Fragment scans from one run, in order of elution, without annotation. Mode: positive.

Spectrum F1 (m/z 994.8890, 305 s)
120.0800 53
129.1001 40
323.1689 57
392.1902 70
395.2234 26
410.2005 40
491.2586 35
640.3625 100
641.3600 33
904.1391 28

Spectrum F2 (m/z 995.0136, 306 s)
120.0802 51
129.1016 49
217.1316 36
323.1697 68
392.1902 100
410.2002 42
471.2905 37
640.3592 84
641.3646 50
904.1406 44

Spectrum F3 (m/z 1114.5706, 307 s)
120.0795 20
169.1320 26
197.1273 38
323.1686 37
326.1693 58
392.1903 61
410.1998 37
491.2566 30
640.3615 100
641.3648 37

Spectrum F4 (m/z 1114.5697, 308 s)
120.0798 24
169.1314 26
197.1265 30
323.1690 45
326.1690 60
392.1906 61
410.2009 32
491.2574 29
640.3618 100
641.3648 32

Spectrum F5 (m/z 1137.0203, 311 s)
120.0807 28
216.1329 22
323.1689 46
392.1907 62
410.2008 49
491.2571 41
509.2695 19
526.2690 23
640.3624 100
641.3671 32

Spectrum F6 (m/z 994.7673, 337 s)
120.0794 66
129.1014 59
323.1696 78
392.1908 98
395.2256 44
410.2032 68
491.2573 50
526.2675 58
640.3613 100
641.3663 46

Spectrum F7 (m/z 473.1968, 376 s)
95.0863 8
98.9842 8
109.0993 8
228.9748 9
263.2375 6
306.2811 27
337.2722 100
405.1581 13
423.1670 17
473.1968 17

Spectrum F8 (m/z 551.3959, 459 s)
131.0007 15
149.0120 21
197.1194 27
206.1247 28
243.1411 16
337.2055 72
338.2086 17
374.2577 100
374.7590 54
375.2604 15

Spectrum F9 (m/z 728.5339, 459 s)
197.1197 5
206.1244 6
243.1428 5
337.2042 7
374.2573 59
374.7596 30
375.2600 9
377.2657 100
378.2690 17

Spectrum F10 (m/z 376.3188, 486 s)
131.0012 19
149.0104 15
167.0180 8
223.0481 8
321.2079 15
339.2204 100
340.2242 21
357.2297 32
358.2336 8
376.3194 18

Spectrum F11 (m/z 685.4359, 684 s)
685.3682 4
685.4368 100

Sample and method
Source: Mus musculus
Mass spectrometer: impact
Method: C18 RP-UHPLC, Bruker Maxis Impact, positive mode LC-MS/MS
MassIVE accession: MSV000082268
